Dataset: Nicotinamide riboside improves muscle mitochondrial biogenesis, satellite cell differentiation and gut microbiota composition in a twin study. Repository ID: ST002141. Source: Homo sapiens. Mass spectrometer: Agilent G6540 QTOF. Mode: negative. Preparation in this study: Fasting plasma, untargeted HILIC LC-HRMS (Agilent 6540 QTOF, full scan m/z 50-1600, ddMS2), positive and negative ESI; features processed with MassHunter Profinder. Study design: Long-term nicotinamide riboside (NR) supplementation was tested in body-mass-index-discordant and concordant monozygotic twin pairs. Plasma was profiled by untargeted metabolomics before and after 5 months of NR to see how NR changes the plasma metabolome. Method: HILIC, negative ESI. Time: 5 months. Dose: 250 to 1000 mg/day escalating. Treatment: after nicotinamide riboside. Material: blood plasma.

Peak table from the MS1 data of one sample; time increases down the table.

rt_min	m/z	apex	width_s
0.08	719.002	9.2e2	5
0.12	379.000	1.0e3	6
0.13	352.994	1.3e3	18
0.13	567.002	1.2e3	18
0.14	288.992	1.2e3	4
0.14	362.993	9.2e2	7
0.15	342.991	1.1e3	15
0.15	592.995	1.0e3	6
0.15	398.997	9.8e2	9
0.15	559.001	9.6e2	3
0.15	731.001	8.6e2	10
0.15	833.003	8.3e2	18
0.15	752.993	8.0e2	4
0.16	338.992	1.1e3	3
0.16	627.001	9.0e2	7
0.16	692.996	8.9e2	4
0.17	712.997	1.2e3	13
0.18	402.995	1.0e3	13
0.18	566.993	9.8e2	6
0.19	684.999	1.1e3	12
0.19	558.993	1.0e3	4
0.19	380.994	1.0e3	5
0.20	707.010	9.6e2	5
0.20	593.003	9.6e2	4
0.20	821.014	9.2e2	9
0.20	708.996	8.1e2	3
0.21	740.996	1.2e3	2
0.21	561.007	1.2e3	3
0.21	649.000	1.1e3	14
0.21	320.996	1.0e3	15
0.21	338.999	1.0e3	5
0.21	278.989	1.0e3	6
0.21	526.989	9.0e2	5
0.21	843.008	9.0e2	4
0.22	316.990	1.1e3	13
0.23	552.998	1.1e3	13
0.23	581.002	1.1e3	6
0.23	290.988	9.2e2	4
0.24	653.004	1.1e3	12
0.24	494.993	1.1e3	7
0.25	690.995	8.5e2	4
0.26	568.993	1.2e3	12
0.26	617.005	1.1e3	4
0.26	340.994	1.1e3	8
0.26	709.007	9.8e2	7
0.26	549.001	9.1e2	5
0.26	362.992	8.9e2	4
0.26	899.006	8.5e2	14
0.27	571.000	1.2e3	13
0.27	602.996	1.1e3	10
0.27	787.009	9.3e2	7
0.27	903.008	8.8e2	13
0.28	426.988	1.2e3	7
0.28	284.995	8.7e2	7
0.28	801.010	8.3e2	7
0.29	306.994	1.3e3	15
0.29	442.999	1.0e3	6
0.29	236.982	9.9e2	7
0.29	641.001	9.5e2	17
0.29	857.002	8.5e2	14
0.29	706.997	8.2e2	11
0.30	292.989	1.2e3	13
0.30	740.995	1.1e3	8
0.30	683.000	9.8e2	4
0.31	258.997	1.0e3	9
0.31	302.989	1.0e3	17
0.31	310.994	9.1e2	11
0.31	761.006	9.1e2	14
0.31	695.012	8.5e2	6
0.31	260.999	8.2e2	4
0.33	322.994	1.2e3	15
0.33	256.987	1.1e3	21
0.33	280.985	9.8e2	7
0.33	999.009	9.4e2	5
0.33	772.999	8.3e2	14
0.34	404.997	1.2e3	3
0.34	701.002	1.0e3	9
0.34	495.001	9.1e2	4
0.34	877.012	8.0e2	12
0.35	362.988	1.1e3	6
0.35	835.000	8.2e2	4
0.36	421.000	1.1e3	4
0.36	292.985	9.3e2	4
0.36	726.996	8.7e2	6
0.37	801.003	9.8e2	9
0.38	670.998	1.1e3	8
0.38	574.995	9.9e2	2
0.41	322.989	9.8e2	5
0.44	799.004	1.2e3	20
0.44	827.009	1.2e3	23
0.44	907.009	1.2e3	10
0.44	790.999	1.1e3	7
0.44	709.000	1.1e3	6
0.44	833.009	9.7e2	17
0.45	769.004	1.1e3	9
0.45	823.008	1.1e3	15
0.45	851.006	1.0e3	27
0.45	861.010	9.4e2	18
0.45	981.012	9.0e2	3
0.45	209.003	8.4e2	7
0.46	779.004	1.3e3	40
0.46	693.003	1.3e3	39
0.46	651.007	1.3e3	7
0.46	242.989	1.2e3	8
0.46	921.010	1.2e3	6
0.46	875.009	1.1e3	15
0.46	328.998	1.0e3	7
0.46	825.010	9.9e2	27
0.46	869.011	9.9e2	21
0.46	957.016	9.8e2	6
0.46	991.014	9.4e2	7
0.46	855.008	9.3e2	28
0.46	894.992	9.2e2	15
0.46	933.018	8.8e2	16
0.46	1049.016	8.7e2	9
0.46	925.012	8.6e2	28
0.46	839.012	8.1e2	9
0.47	675.007	1.3e3	17
0.47	254.994	1.2e3	6
0.47	745.004	1.2e3	14
0.47	703.004	1.2e3	32
0.47	721.002	1.2e3	23
0.47	787.003	1.1e3	23
0.47	224.996	1.1e3	4
0.47	859.008	1.1e3	26
0.47	923.010	1.1e3	9
0.47	813.007	1.1e3	51
0.47	839.008	1.1e3	26
0.47	757.010	1.1e3	10
0.47	789.009	1.1e3	19
0.47	939.015	1.0e3	22
0.47	815.005	1.0e3	18
0.47	881.009	9.9e2	31
0.47	134.865	9.9e2	2
0.47	959.015	9.7e2	9
0.47	909.006	9.0e2	19
0.47	969.009	8.9e2	26
0.47	947.007	8.6e2	29
0.47	951.003	8.2e2	13
0.47	1011.009	8.0e2	11
0.48	769.007	1.2e3	20
0.48	659.004	1.2e3	41
0.48	773.006	1.2e3	20
0.48	883.014	1.2e3	7
0.48	843.007	1.2e3	31
0.48	330.990	1.2e3	13
0.48	737.009	1.2e3	15
0.48	364.996	1.1e3	13
0.48	897.009	1.1e3	16
0.48	873.010	1.1e3	5
0.48	310.994	1.0e3	4
0.48	879.003	9.8e2	6
0.48	911.011	9.7e2	22
0.48	805.006	9.6e2	18
0.48	931.012	9.4e2	44
0.48	993.010	9.0e2	10
0.48	919.010	8.5e2	13
0.49	560.999	1.2e3	41
0.49	682.999	1.2e3	13
0.49	849.007	1.2e3	22
0.49	238.996	1.0e3	7
0.49	791.007	1.0e3	53
0.49	863.007	9.6e2	7
0.49	1063.015	9.5e2	4
0.49	865.009	9.2e2	28
0.49	1043.022	8.4e2	9
0.49	889.009	8.2e2	17
0.50	629.005	1.2e3	9
0.50	943.013	9.6e2	13
0.50	857.005	9.4e2	9
0.50	1037.013	8.9e2	10
0.50	885.013	8.4e2	33
0.51	677.002	1.3e3	70
0.51	715.002	1.2e3	61
0.51	753.002	1.1e3	15
0.51	801.007	1.1e3	26
0.51	841.006	1.0e3	21
0.51	816.995	1.0e3	6
0.51	298.993	1.0e3	5
0.51	963.009	9.3e2	26
0.51	941.011	8.4e2	8
0.52	739.000	1.2e3	21
0.52	437.002	1.1e3	4
0.52	927.008	8.1e2	42
0.53	392.993	1.2e3	19
0.53	607.001	1.2e3	35
0.53	853.007	9.9e2	32
0.54	410.993	1.1e3	6
0.54	478.993	1.1e3	6
0.54	879.008	9.1e2	34
0.55	544.998	1.2e3	7
0.55	735.001	1.1e3	37
0.55	685.002	9.7e2	5
0.55	1015.012	9.1e2	8
0.56	636.996	1.2e3	8
0.56	829.000	1.1e3	4
0.56	290.988	9.9e2	7
0.57	57.976	1.2e3	3
0.57	288.998	1.2e3	10
0.57	663.003	1.2e3	12
0.57	817.007	1.0e3	26
0.58	626.995	1.1e3	4
0.58	979.002	1.0e3	9
0.58	824.999	1.0e3	8
0.58	803.002	9.9e2	6
0.59	353.005	9.2e2	4
0.60	781.000	9.1e2	4
0.61	764.997	9.7e2	4
0.62	927.018	8.6e2	4
0.63	475.000	1.2e3	4
0.63	725.002	1.2e3	23
0.63	534.994	1.0e3	6
0.63	360.996	9.2e2	9
0.63	832.999	8.7e2	6
0.64	446.996	1.2e3	8
0.64	675.003	1.2e3	25
0.65	330.994	1.2e3	13
0.65	737.001	1.1e3	18
0.65	493.005	1.1e3	4
0.65	176.998	1.0e3	9
0.65	745.004	1.0e3	22
0.65	871.011	9.1e2	10
0.66	763.011	1.3e3	6
0.66	529.000	1.2e3	10
0.66	492.994	1.2e3	20
0.66	550.998	1.2e3	18
0.66	296.996	1.2e3	17
0.66	284.992	1.0e3	8
0.66	168.990	1.0e3	7
0.66	821.006	9.9e2	35
0.66	698.999	9.6e2	15
0.66	823.009	9.5e2	15
0.66	755.000	9.4e2	20
0.66	751.013	9.1e2	5
0.66	829.010	9.0e2	20
0.66	208.985	8.1e2	15
0.67	701.005	1.2e3	42
0.67	540.997	1.1e3	10
0.67	304.992	1.1e3	8
0.67	298.996	1.1e3	21
0.67	284.996	9.3e2	7
0.67	705.003	9.1e2	23
0.67	887.004	8.3e2	20
0.67	204.991	8.2e2	10
0.67	921.005	8.2e2	8
0.69	562.999	1.3e3	35
0.69	585.002	1.2e3	9
0.69	520.998	1.2e3	11
0.69	338.999	1.2e3	5
0.69	410.993	1.2e3	17
0.69	242.988	1.1e3	7
0.69	602.997	1.0e3	36
0.69	222.998	1.0e3	9
0.69	302.993	9.9e2	4
0.69	741.010	9.7e2	6
0.69	711.009	9.6e2	6
0.69	252.991	9.2e2	12
0.69	805.003	9.1e2	20
0.69	224.997	8.9e2	6
0.69	747.010	8.8e2	6
0.69	744.994	8.6e2	5
0.70	542.996	1.2e3	15
0.70	657.005	1.2e3	10
0.70	588.998	1.2e3	28
0.70	212.995	1.0e3	16
0.70	282.998	1.0e3	10
0.70	693.011	1.0e3	7
0.71	292.988	1.3e3	19
0.71	354.996	1.2e3	17
0.71	248.996	1.1e3	7
0.71	608.998	1.1e3	6
0.71	250.995	1.0e3	4
0.71	671.000	9.6e2	22
0.71	721.006	9.2e2	20
0.71	851.007	8.6e2	28
0.71	937.009	8.3e2	12
0.71	803.013	8.2e2	5
0.72	781.012	1.1e3	7
0.72	615.004	1.0e3	13
0.74	382.999	1.2e3	4
0.74	190.994	8.9e2	14
0.74	726.997	8.8e2	4
0.75	870.546	1.2e3	12
0.75	462.999	1.2e3	9
0.75	513.003	9.6e2	4
0.75	347.000	9.5e2	6
0.75	795.003	9.1e2	21
0.75	236.981	8.8e2	23
0.75	242.991	8.4e2	9
0.75	792.531	8.3e2	10
0.75	838.996	8.2e2	6
0.76	913.005	8.0e2	21
0.77	518.996	1.2e3	13
0.77	394.994	1.1e3	6
0.77	668.999	1.1e3	7
0.78	368.991	1.2e3	8
0.78	392.992	1.2e3	12
0.78	627.005	1.0e3	11
0.78	759.005	1.0e3	43
0.78	765.012	1.0e3	12
0.78	384.999	9.3e2	9
0.78	288.996	8.3e2	4
0.79	579.000	1.1e3	23
0.79	364.993	1.0e3	13
0.79	689.015	8.3e2	4
0.80	452.996	1.2e3	7
0.80	857.007	9.4e2	7
0.81	322.993	9.9e2	5
0.81	828.997	8.4e2	15
0.82	340.997	1.1e3	7
0.82	426.988	1.1e3	5
0.82	756.999	8.4e2	8
0.83	365.001	9.2e2	8
0.83	352.990	8.8e2	6
0.83	811.016	8.0e2	6
0.83	725.011	8.0e2	6
0.84	481.001	1.2e3	17
0.84	613.001	1.1e3	10
0.84	580.993	9.6e2	6
0.84	250.996	9.3e2	4
0.84	901.005	8.6e2	14
0.84	538.991	8.6e2	4
0.86	344.990	1.1e3	6
0.86	584.998	1.1e3	5
0.86	608.995	9.8e2	6
0.86	674.997	9.5e2	5
0.86	464.993	9.2e2	3
0.88	332.995	9.9e2	9
0.88	250.993	8.0e2	4
0.89	398.994	1.3e3	4
0.89	594.993	9.8e2	6
0.89	614.997	9.2e2	9
0.90	647.002	1.0e3	15
0.90	875.012	8.9e2	22
0.91	663.008	1.2e3	7
0.91	414.996	1.2e3	13
0.91	644.996	1.2e3	28
0.91	661.000	1.1e3	11
0.91	582.999	9.8e2	6
0.91	669.010	9.6e2	6
0.91	629.009	9.5e2	5
0.91	280.984	9.4e2	6
0.91	477.003	8.7e2	6
0.91	547.009	8.5e2	6
0.91	291.006	8.3e2	8
0.92	322.998	9.9e2	4
0.92	933.010	9.2e2	35
0.92	702.998	8.8e2	4
0.93	478.992	1.2e3	22
0.93	446.997	1.1e3	11
0.93	728.995	8.3e2	5
0.94	483.002	1.1e3	8
0.94	416.993	1.1e3	6
0.94	827.006	9.6e2	39
0.94	731.010	9.0e2	12
0.95	831.008	8.4e2	6
0.96	761.002	1.0e3	25
0.97	316.994	9.0e2	3
0.97	732.995	8.2e2	6
0.98	496.985	1.2e3	3
0.98	695.004	1.1e3	7
0.99	811.006	9.9e2	32
0.99	680.997	9.3e2	12
1.00	679.001	1.0e3	47
1.01	272.994	1.1e3	10
1.02	252.991	1.3e3	8
1.02	470.995	1.3e3	41
1.02	520.996	1.2e3	13
1.02	704.999	1.2e3	15
1.02	600.997	1.1e3	28
1.02	650.994	1.1e3	7
1.02	518.993	1.0e3	12
1.02	765.003	8.5e2	15
1.03	433.000	1.3e3	9
1.03	320.994	1.3e3	7
1.03	534.994	1.3e3	17
1.03	224.997	1.2e3	10
1.03	689.009	1.2e3	8
1.03	531.001	1.2e3	7
1.03	608.997	1.2e3	12
1.03	312.992	1.2e3	45
1.03	481.003	1.2e3	12
1.03	508.995	1.2e3	23
1.03	693.003	1.2e3	12
1.03	412.995	1.2e3	10
1.03	543.000	1.2e3	23
1.03	619.002	1.2e3	19
1.03	788.998	1.2e3	13
1.03	532.997	1.1e3	26
1.03	683.003	1.1e3	18
1.03	496.997	1.1e3	8
1.03	639.002	1.1e3	21
1.03	607.000	1.1e3	15
1.03	364.988	1.1e3	6
1.03	348.995	1.1e3	17
1.03	735.001	1.1e3	13
1.03	915.006	1.1e3	47
1.03	668.996	1.1e3	13
1.03	629.000	1.1e3	31
1.03	725.007	1.0e3	12
